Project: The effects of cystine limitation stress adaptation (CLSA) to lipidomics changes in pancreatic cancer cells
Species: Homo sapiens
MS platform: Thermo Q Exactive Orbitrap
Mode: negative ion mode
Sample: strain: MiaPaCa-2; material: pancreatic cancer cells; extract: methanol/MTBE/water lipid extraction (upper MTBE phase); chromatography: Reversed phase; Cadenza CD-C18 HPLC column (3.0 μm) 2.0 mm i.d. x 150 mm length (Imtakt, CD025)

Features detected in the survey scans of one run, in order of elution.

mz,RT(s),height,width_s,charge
911.6578,1365,4.9e5,25,1
857.6833,1365,4.3e5,19,1
869.6860,1365,3.0e5,21,-
444.9734,1365,1.0e5,71,-
163.0523,1365,1.0e5,81,-
894.9504,1365,1.0e5,60,-
1161.7400,1365,9.3e4,25,-
205.0724,1365,9.3e4,34,-
358.9954,1365,8.3e4,108,-
501.0364,1365,7.8e4,41,-
884.5693,1365,7.7e4,12,-
678.6087,1367,4.7e5,12,1
865.5867,1367,2.5e5,15,1
794.6130,1367,2.2e5,21,-
227.1295,1367,1.3e5,59,-
285.0983,1367,1.1e5,44,-
149.0253,1367,9.3e4,34,-
544.9664,1367,7.5e4,24,-
519.0270,1367,7.0e4,63,-
243.1968,1367,6.8e4,60,-
449.2399,1367,5.9e4,15,-
596.5640,1370,4.2e5,12,-
613.5082,1370,2.9e5,9,-
732.5588,1370,2.2e5,19,1
630.4983,1370,1.7e5,12,-
790.5656,1370,1.3e5,21,-
852.5813,1370,1.2e5,12,-
223.0205,1370,1.2e5,53,-
159.9802,1370,7.4e4,18,-
505.0110,1370,6.2e4,27,-
565.0501,1370,6.1e4,36,-
371.0151,1370,5.9e4,63,-
319.1040,1370,5.8e4,66,-
274.9962,1370,5.8e4,21,-
768.5969,1374,4.5e5,16,1
810.6073,1374,1.6e5,27,-
622.5814,1374,1.4e5,12,-
387.1667,1374,1.1e5,113,-
835.6227,1374,7.4e4,12,-
301.0121,1374,7.2e4,28,-
459.1876,1374,6.5e4,44,-
478.8739,1374,6.0e4,66,-
313.1661,1374,5.9e4,27,-
886.6219,1377,6.6e5,21,1
954.6106,1377,1.9e5,12,1
213.0387,1377,1.2e5,37,-
271.1917,1377,7.6e4,22,-
219.0880,1377,7.6e4,41,-
894.6269,1377,7.3e4,34,-
191.0145,1377,6.5e4,37,-
429.0375,1377,6.3e4,28,-
353.0051,1377,6.3e4,21,-
183.1035,1377,6.1e4,40,-
483.0457,1377,6.0e4,24,-
431.0333,1377,6.0e4,56,-
465.1985,1377,5.9e4,41,-
805.6492,1379,3.8e5,16,1
976.7015,1379,1.7e5,12,-
349.1509,1379,1.3e5,66,-
146.0550,1379,1.3e5,69,-
213.1503,1379,1.3e5,63,-
391.0018,1379,1.2e5,22,-
263.1137,1379,1.2e5,49,-
445.2086,1379,9.3e4,40,-
151.0410,1379,7.8e4,34,-
421.1723,1379,7.4e4,66,-
494.9702,1379,6.0e4,27,-
503.2139,1379,5.7e4,27,-
551.0325,1379,5.7e4,21,-
327.1453,1379,5.7e4,41,-
429.1774,1379,5.5e4,53,-
936.6750,1382,4.2e5,14,1
826.5628,1382,1.4e5,12,-
401.0062,1382,8.3e4,46,-
415.1980,1382,8.0e4,41,-
331.1768,1382,8.0e4,37,-
433.0490,1382,7.0e4,43,-
443.1930,1382,6.9e4,34,-
152.0363,1382,6.7e4,60,-
332.2811,1382,6.6e4,33,-
287.0328,1382,6.6e4,63,-
257.1763,1382,6.3e4,28,-
331.1040,1382,6.2e4,41,-
401.1459,1382,5.9e4,29,-
583.0409,1382,5.7e4,46,-
796.5526,1386,3.3e5,18,1
962.6936,1386,1.5e5,18,-
215.0569,1386,1.2e5,79,-
313.1297,1386,9.4e4,44,-
455.0143,1386,9.2e4,66,-
503.2501,1386,8.8e4,53,-
489.2347,1386,8.5e4,47,-
163.0411,1386,8.2e4,69,-
216.0137,1386,7.6e4,38,-
241.1087,1389,2.6e5,98,-
319.1403,1389,2.4e5,151,-
305.0235,1389,1.5e5,53,-
345.1197,1389,1.1e5,41,-
243.1605,1389,9.1e4,94,-
231.0514,1389,8.2e4,21,-
385.1509,1389,7.9e4,50,-
151.0886,1389,7.7e4,46,-
856.6140,1391,4.0e5,15,1
158.9764,1391,3.3e5,25,-
696.6190,1391,3.2e5,22,-
377.1461,1391,2.1e5,109,-
203.0934,1391,1.3e5,71,-
423.1880,1391,1.1e5,63,-
389.1458,1391,1.0e5,19,-
274.1016,1391,9.3e4,21,-
654.5663,1391,9.1e4,21,-
477.1985,1391,8.9e4,51,-
160.9771,1391,8.7e4,43,-
539.7872,1395,6.7e5,15,-
498.7843,1395,4.8e5,22,-
846.6089,1395,3.6e5,12,-
190.9293,1395,2.9e5,25,-
768.5969,1395,2.7e5,19,-
469.7821,1395,2.5e5,22,-
500.7849,1395,2.5e5,19,-
187.9427,1395,2.0e5,60,-
232.9319,1395,1.9e5,25,-
183.0670,1395,1.8e5,72,-
764.6466,1395,1.5e5,15,-
472.8830,1395,1.5e5,44,-
644.5978,1395,1.4e5,23,-
307.1403,1395,1.0e5,43,-
732.6177,1395,1.0e5,20,-
194.0830,1395,9.8e4,47,-
260.1222,1395,9.2e4,77,-
192.9295,1395,9.1e4,29,-
870.6652,1398,6.4e5,16,1
1204.7975,1398,3.6e5,19,1
680.5804,1398,2.6e5,17,-
790.6616,1398,2.5e5,26,1
519.2450,1398,1.5e5,65,-
387.2031,1398,1.3e5,31,-
401.1824,1398,1.3e5,70,-
437.2037,1398,1.2e5,25,-
311.9751,1398,1.2e5,19,-
489.1981,1398,1.2e5,19,-
269.1032,1398,1.1e5,104,-
212.9998,1398,1.1e5,148,-
343.1769,1398,9.0e4,38,-
321.1560,1398,8.9e4,47,-
291.1088,1398,8.6e4,44,-
405.2140,1398,7.3e4,44,-
866.5572,1401,1.6e5,13,-
185.0463,1401,1.3e5,17,-
189.0777,1401,1.3e5,97,-
375.2033,1401,8.2e4,20,-
189.9325,1401,7.2e4,25,-
533.2238,1401,7.1e4,31,-
207.9319,1401,6.7e4,17,-
273.0169,1404,2.7e5,180,-
846.6821,1404,2.2e5,17,-
271.1189,1404,1.9e5,78,-
287.1504,1404,1.1e5,34,-
233.9310,1404,1.1e5,29,-
431.2295,1404,9.1e4,50,-
290.1331,1404,8.3e4,66,-
874.6388,1408,5.5e5,20,1
758.6004,1408,4.7e5,29,-
912.6758,1408,4.5e5,30,1
476.8769,1408,2.4e5,96,-
347.1354,1408,2.2e5,69,-
243.1240,1408,2.0e5,100,-
537.2555,1408,1.8e5,135,-
229.1450,1408,1.7e5,104,-
461.2036,1408,1.6e5,63,-
473.2831,1408,1.4e5,50,-
359.1354,1408,1.3e5,83,-
365.1826,1408,1.1e5,26,-
253.1083,1408,5.8e4,20,-
375.1667,1411,3.6e5,248,-
391.1617,1411,3.2e5,253,-
655.5662,1411,2.8e5,16,1
389.1824,1411,2.5e5,188,-
206.9734,1411,2.3e5,72,-
938.6908,1411,2.1e5,40,-
830.5973,1411,2.0e5,30,1
297.2439,1411,1.8e5,92,-
431.1931,1411,1.7e5,89,-
377.1825,1411,1.5e5,33,-
417.2138,1411,1.4e5,51,-
160.0706,1411,1.4e5,33,-
167.0723,1411,7.6e4,40,-
941.6444,1414,2.0e5,13,1
199.0620,1414,1.9e5,22,-
459.2244,1414,1.3e5,53,-
415.1978,1414,1.1e5,43,-
1042.7471,1417,5.5e5,16,1
856.8809,1417,3.0e5,13,-
214.4237,1417,1.2e5,10,-
247.0013,1417,9.7e4,40,-
419.1565,1417,6.6e4,87,-
874.6727,1419,3.7e5,20,-
273.1345,1419,3.6e5,286,-
847.6535,1419,2.6e5,23,-
357.1559,1419,1.7e5,16,-
154.9753,1419,1.7e5,23,-
144.0676,1419,9.0e4,111,-
259.1188,1421,6.0e5,287,-
832.6479,1421,3.3e5,16,1
716.6237,1421,3.2e5,14,-
866.5948,1421,2.6e5,10,1
993.6576,1421,2.6e5,13,1
315.1454,1421,2.5e5,145,-
407.1931,1421,2.1e5,159,-
726.6299,1421,1.7e5,16,-
405.0175,1421,1.6e5,97,-
505.2659,1421,1.3e5,53,-
433.2088,1424,1.9e5,43,-
373.0111,1424,1.8e5,415,-
276.0350,1424,1.2e5,73,-
178.9787,1424,1.2e5,100,-
345.1195,1424,1.2e5,28,-
375.2031,1424,9.9e4,20,-
255.1242,1424,9.5e4,113,-
287.1503,1424,9.5e4,115,-
415.1617,1424,8.5e4,23,-
939.6930,1424,8.3e4,40,-
1163.7552,1424,7.9e4,11,-
289.1660,1424,7.9e4,73,-
806.6122,1427,6.9e5,10,-
239.0930,1427,1.6e5,109,-
423.1879,1427,1.2e5,17,-
321.1559,1427,9.7e4,69,-
351.0090,1427,9.4e4,40,-
331.1768,1427,7.7e4,53,-
187.1349,1427,7.1e4,40,-
219.0881,1427,6.9e4,23,-
349.1872,1427,6.6e4,20,-
807.4290,1431,6.1e5,13,-
1180.7973,1431,3.2e5,13,1
207.1397,1431,2.9e5,342,-
433.1724,1431,1.8e5,92,-
742.5791,1431,1.6e5,20,-
318.1282,1431,1.5e5,50,-
180.9903,1431,1.4e5,75,-
307.1403,1431,9.5e4,37,-
489.1980,1431,8.0e4,27,-
844.6514,1434,5.4e5,13,-
289.1296,1434,5.3e5,355,-
1058.7018,1434,5.2e5,13,1
419.1930,1434,4.9e5,184,1
808.6677,1434,4.7e5,13,1
435.1880,1434,4.0e5,212,1
361.1510,1434,3.7e5,112,-
299.1140,1434,3.6e5,34,-
403.1981,1434,3.0e5,93,-
479.2141,1434,2.9e5,53,-
405.1774,1434,2.4e5,68,-
447.2243,1434,2.2e5,80,-
920.6804,1434,2.2e5,13,-
493.2298,1434,2.2e5,73,-
447.1881,1434,2.0e5,96,-
521.2607,1434,2.0e5,50,-
417.1776,1434,2.0e5,60,-
317.1611,1434,1.9e5,151,-
477.2349,1434,1.9e5,108,-
846.6506,1434,1.8e5,17,-
285.1348,1434,1.8e5,33,-
461.2036,1434,1.8e5,37,-
403.1618,1434,1.7e5,30,-
700.6124,1434,1.7e5,13,-
347.1718,1434,1.6e5,37,-
1189.7697,1434,1.6e5,23,-
553.2505,1434,1.5e5,17,-
423.3276,1434,1.4e5,65,-
503.2506,1434,1.3e5,17,-
375.1304,1434,1.2e5,35,-
327.1455,1434,7.8e4,43,-
473.0056,1434,7.2e4,30,-
593.2830,1434,6.7e4,27,-
459.1878,1434,6.6e4,37,-
385.1511,1434,6.5e4,23,-
469.4268,1437,5.6e5,13,-
423.4216,1437,4.9e5,13,-
463.2193,1437,3.0e5,34,1
331.1403,1437,2.9e5,157,-
896.6847,1437,2.6e5,17,1
474.8799,1437,2.1e5,99,3
213.1140,1437,2.1e5,96,-
329.1612,1437,1.7e5,46,-
289.0933,1437,1.6e5,102,-
491.2139,1437,1.6e5,118,-
357.1563,1437,1.4e5,20,-
283.1918,1437,1.4e5,17,-
241.1451,1437,1.4e5,108,-
505.2295,1437,1.3e5,77,-
283.1191,1437,1.3e5,43,-
257.1399,1437,1.2e5,33,-
367.2650,1437,1.2e5,10,-
371.1716,1437,1.1e5,58,-
293.1761,1437,1.1e5,30,-
465.0192,1437,1.1e5,27,-
892.6114,1437,1.0e5,23,-
431.2295,1437,1.0e5,27,-
521.2243,1437,5.7e4,65,-
880.6953,1441,6.6e5,20,1
692.6244,1441,3.1e5,17,-
850.6394,1441,2.8e5,33,-
840.5811,1441,2.5e5,17,1
858.6461,1441,2.5e5,13,-
213.0775,1441,2.2e5,113,-
341.0047,1441,2.2e5,172,-
919.6337,1441,1.9e5,17,-
461.2400,1441,1.6e5,40,-
509.2245,1441,1.3e5,109,-
329.1249,1441,1.3e5,23,-
233.9309,1441,9.3e4,40,-
257.1761,1441,5.9e4,37,-
771.6341,1444,2.2e5,20,-
967.6425,1444,1.7e5,17,-
349.1510,1444,1.5e5,75,-
155.0360,1444,9.2e4,33,-
591.2670,1444,8.0e4,55,-
744.5939,1447,6.8e5,17,1
1018.7467,1447,6.5e5,17,1
704.6242,1447,4.6e5,20,1
948.7152,1447,2.4e5,13,-
668.5791,1447,1.9e5,13,-
275.1138,1447,1.9e5,101,-
784.6190,1447,1.7e5,10,-
387.0268,1447,1.6e5,148,-
253.1450,1447,1.0e5,23,-
319.0393,1447,1.0e5,52,-
203.0345,1447,1.0e5,59,-
449.0239,1447,8.3e4,39,-
199.1348,1447,7.9e4,23,-
922.6995,1451,6.1e5,13,1
247.0826,1451,3.1e5,209,-
988.7084,1451,2.8e5,13,-
229.0722,1451,1.7e5,73,-
146.0550,1451,1.4e5,142,-
259.9362,1451,1.4e5,52,-
920.6401,1451,1.1e5,20,-
383.0152,1451,8.8e4,62,-
577.2882,1451,6.9e4,33,-
163.0411,1451,6.9e4,35,-
165.0202,1451,6.5e4,40,-
320.9987,1451,6.2e4,30,-
264.9916,1451,5.9e4,23,-
223.0205,1454,1.2e5,89,-
299.1504,1454,1.2e5,95,-
241.0722,1454,1.1e5,83,-
307.0024,1454,7.9e4,45,-
303.9139,1454,7.6e4,13,-
832.6268,1457,6.0e5,13,-
684.6194,1457,4.5e5,13,-
257.9394,1457,4.2e5,61,-
845.6546,1457,4.1e5,17,-
158.9764,1457,4.0e5,39,1
927.6835,1457,3.6e5,23,-
190.9293,1457,2.8e5,23,-
144.9928,1457,2.7e5,62,-
894.3757,1457,2.6e5,17,-
176.9988,1457,2.2e5,52,-
746.5725,1457,2.2e5,13,-
232.9319,1457,2.0e5,30,-
851.6434,1457,2.0e5,30,-
299.9198,1457,2.0e5,20,-
804.5814,1457,1.8e5,39,-
204.9738,1457,1.8e5,17,-
226.9666,1457,1.3e5,60,-
539.7876,1457,1.2e5,42,-
190.0155,1457,1.2e5,39,-
285.2074,1457,1.1e5,27,-
285.0982,1457,1.0e5,55,-
189.0413,1457,1.0e5,45,-
271.0824,1457,9.6e4,69,-
207.9319,1457,9.5e4,45,-
321.0183,1457,9.1e4,35,-
392.1654,1457,8.1e4,45,-
159.0308,1457,7.8e4,44,-
744.5596,1457,6.7e4,45,-
367.0208,1457,5.8e4,42,-
710.6348,1461,4.9e5,13,-
708.6193,1461,3.4e5,10,-
667.5547,1461,2.4e5,16,1
818.6329,1461,2.3e5,13,1
269.2124,1461,2.3e5,100,-
213.0161,1461,1.1e5,23,-
301.0121,1461,9.9e4,65,-
216.0964,1461,7.1e4,45,-
255.2334,1461,6.9e4,52,-
248.9608,1464,6.7e5,63,-
844.6515,1464,3.8e5,19,-
213.0387,1464,1.4e5,45,-
770.6119,1464,1.3e5,13,-
866.5960,1464,1.1e5,13,-
185.1191,1464,9.1e4,123,-
451.1827,1464,8.3e4,69,-
264.9345,1464,7.6e4,32,-
583.0406,1464,6.9e4,32,-
429.0375,1464,6.7e4,30,-
939.6839,1467,4.0e5,16,-
241.0110,1467,2.3e5,101,-
487.0206,1467,1.0e5,82,-
